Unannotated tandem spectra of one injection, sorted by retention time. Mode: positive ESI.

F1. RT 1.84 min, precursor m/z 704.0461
#1 [602.0258, 170]
#2 [644.0097, 999]
#3 [645.0110, 180]
#4 [685.9833, 50]

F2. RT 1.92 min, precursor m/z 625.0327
#1 [393.9705, 22]
#2 [455.9869, 23]
#3 [475.9926, 24]
#4 [477.9887, 40]
#5 [540.0057, 119]
#6 [558.0163, 33]
#7 [622.0286, 999]
#8 [623.0318, 182]

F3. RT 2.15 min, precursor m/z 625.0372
#1 [393.9702, 25]
#2 [455.9876, 20]
#3 [475.9913, 25]
#4 [477.9896, 40]
#5 [540.0056, 117]
#6 [558.0164, 37]
#7 [622.0288, 999]
#8 [623.0317, 175]

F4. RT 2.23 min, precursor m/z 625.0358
#1 [393.9708, 22]
#2 [455.9868, 21]
#3 [475.9933, 23]
#4 [477.9897, 42]
#5 [540.0063, 114]
#6 [558.0170, 35]
#7 [622.0288, 999]
#8 [623.0322, 181]

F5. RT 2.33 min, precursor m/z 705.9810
#1 [602.0227, 107]
#2 [644.0112, 999]
#3 [645.0093, 150]
#4 [646.0054, 63]
#5 [705.9788, 290]

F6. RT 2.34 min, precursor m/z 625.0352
#1 [393.9703, 21]
#2 [455.9876, 22]
#3 [475.9928, 24]
#4 [477.9892, 41]
#5 [540.0064, 104]
#6 [558.0162, 38]
#7 [622.0289, 999]
#8 [623.0319, 184]

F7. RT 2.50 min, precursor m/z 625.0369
#1 [393.9704, 24]
#2 [455.9875, 20]
#3 [475.9931, 22]
#4 [477.9888, 41]
#5 [540.0060, 114]
#6 [558.0168, 37]
#7 [622.0286, 999]
#8 [623.0314, 176]

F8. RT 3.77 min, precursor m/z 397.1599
#1 [115.9617, 9]
#2 [361.1833, 57]
#3 [397.1598, 999]

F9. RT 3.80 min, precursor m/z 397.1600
#1 [115.9584, 12]
#2 [169.0823, 9]
#3 [232.0318, 10]
#4 [331.1764, 10]
#5 [361.1822, 95]
#6 [362.1877, 11]
#7 [397.1598, 999]

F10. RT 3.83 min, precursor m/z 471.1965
#1 [108.0419, 10]
#2 [156.0112, 7]
#3 [156.0756, 21]
#4 [169.0818, 6]
#5 [218.0189, 6]
#6 [254.0988, 5]
#7 [259.1120, 11]
#8 [285.1319, 11]
#9 [299.1382, 6]
#10 [311.0786, 8]
#11 [353.0931, 14]
#12 [435.2219, 121]
#13 [436.2252, 23]
#14 [471.1960, 999]

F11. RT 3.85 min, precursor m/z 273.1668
#1 [84.9585, 42]
#2 [123.1163, 33]
#3 [271.1528, 126]
#4 [273.1664, 999]

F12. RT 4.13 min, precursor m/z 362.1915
#1 [225.0158, 540]
#2 [245.0700, 670]
#3 [362.1909, 999]

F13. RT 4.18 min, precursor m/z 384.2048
#1 [295.2033, 53]
#2 [313.2076, 66]
#3 [382.1913, 62]
#4 [384.2038, 999]

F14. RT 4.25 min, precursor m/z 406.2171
#1 [189.0886, 50]
#2 [223.0966, 61]
#3 [246.1840, 171]
#4 [403.2163, 45]
#5 [406.2167, 999]

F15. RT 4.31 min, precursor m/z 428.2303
#1 [133.0865, 50]
#2 [233.0789, 60]
#3 [425.2241, 61]
#4 [428.2283, 999]

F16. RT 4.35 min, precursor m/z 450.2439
#1 [80.9492, 23]
#2 [89.0609, 21]
#3 [240.1140, 22]
#4 [355.0917, 25]
#5 [447.2353, 58]
#6 [447.7351, 42]
#7 [450.2433, 999]

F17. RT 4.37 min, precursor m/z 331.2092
#1 [109.1014, 27]
#2 [136.0749, 12]
#3 [199.1244, 19]
#4 [210.0924, 19]
#5 [212.0947, 18]
#6 [213.0979, 9]
#7 [227.0816, 26]
#8 [227.1158, 50]
#9 [228.1193, 12]
#10 [238.0854, 13]
#11 [240.0882, 67]
#12 [241.0966, 11]
#13 [255.1123, 257]
#14 [256.1152, 19]
#15 [283.1096, 21]
#16 [301.1175, 17]
#17 [329.1923, 46]
#18 [331.2084, 999]

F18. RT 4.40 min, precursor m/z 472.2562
#1 [133.0836, 29]
#2 [142.9376, 20]
#3 [144.0763, 32]
#4 [290.2040, 33]
#5 [469.2350, 33]
#6 [469.7448, 24]
#7 [472.2549, 999]

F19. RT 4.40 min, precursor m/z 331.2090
#1 [146.0568, 21]
#2 [176.8932, 30]
#3 [188.0686, 27]
#4 [191.0798, 34]
#5 [202.1069, 40]
#6 [226.0762, 55]
#7 [227.1182, 46]
#8 [229.0942, 30]
#9 [241.0947, 150]
#10 [255.1088, 37]
#11 [268.0957, 25]
#12 [283.1064, 91]
#13 [285.1245, 24]
#14 [329.1936, 140]
#15 [331.2092, 999]

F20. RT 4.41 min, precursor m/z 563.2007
#1 [142.9452, 25]
#2 [345.1889, 40]
#3 [389.2290, 147]
#4 [390.2299, 26]
#5 [527.2233, 128]
#6 [563.1994, 999]

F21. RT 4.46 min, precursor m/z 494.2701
#1 [193.0289, 57]
#2 [235.0404, 49]
#3 [315.1519, 47]
#4 [320.1325, 263]
#5 [332.2176, 148]
#6 [333.0581, 72]
#7 [338.0740, 43]
#8 [355.0508, 54]
#9 [439.1537, 68]
#10 [491.0861, 42]
#11 [491.1602, 999]
#12 [492.1624, 249]
#13 [492.2682, 78]
#14 [494.2689, 557]

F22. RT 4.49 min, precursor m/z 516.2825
#1 [89.0600, 14]
#2 [140.0688, 14]
#3 [144.0776, 20]
#4 [177.1082, 14]
#5 [333.0627, 14]
#6 [342.1081, 14]
#7 [513.2757, 32]
#8 [513.3221, 21]
#9 [513.7784, 14]
#10 [514.2789, 22]
#11 [516.2840, 999]

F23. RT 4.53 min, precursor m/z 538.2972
#1 [89.0590, 20]
#2 [213.1695, 22]
#3 [271.2032, 20]
#4 [345.2392, 40]
#5 [361.0449, 20]
#6 [363.2503, 96]
#7 [535.3027, 20]
#8 [535.7905, 20]
#9 [538.2956, 999]

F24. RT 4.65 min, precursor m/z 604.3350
#1 [133.0865, 29]
#2 [299.1384, 45]
#3 [301.1510, 39]
#4 [601.2330, 32]
#5 [601.3086, 35]
#6 [604.3340, 999]

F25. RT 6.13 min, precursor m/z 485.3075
#1 [483.2932, 79]
#2 [485.3083, 999]

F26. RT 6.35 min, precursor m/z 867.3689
#1 [437.1933, 82]
#2 [438.1938, 36]
#3 [453.1668, 999]
#4 [454.1698, 288]
#5 [455.1678, 113]
#6 [456.1799, 27]

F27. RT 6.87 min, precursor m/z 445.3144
#1 [69.0705, 53]
#2 [95.0857, 96]
#3 [129.0539, 192]
#4 [437.1815, 55]
#5 [443.2415, 104]
#6 [445.3106, 999]

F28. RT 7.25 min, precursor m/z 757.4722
#1 [371.1621, 13]
#2 [757.4708, 999]

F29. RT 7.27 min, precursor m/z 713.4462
#1 [371.1597, 46]
#2 [713.4468, 999]

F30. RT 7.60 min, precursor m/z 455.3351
#1 [80.9486, 105]
#2 [109.1010, 56]
#3 [339.2161, 49]
#4 [341.2009, 65]
#5 [357.2300, 80]
#6 [397.1715, 51]
#7 [455.3325, 999]

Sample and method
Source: Homo sapiens
MS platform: maXis
Preparation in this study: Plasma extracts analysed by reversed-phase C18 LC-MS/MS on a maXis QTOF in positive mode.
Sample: method: C18 reversed phase, positive mode, maXis QTOF; material: blood plasma
Data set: ONR - Human-Plasma - QTOF
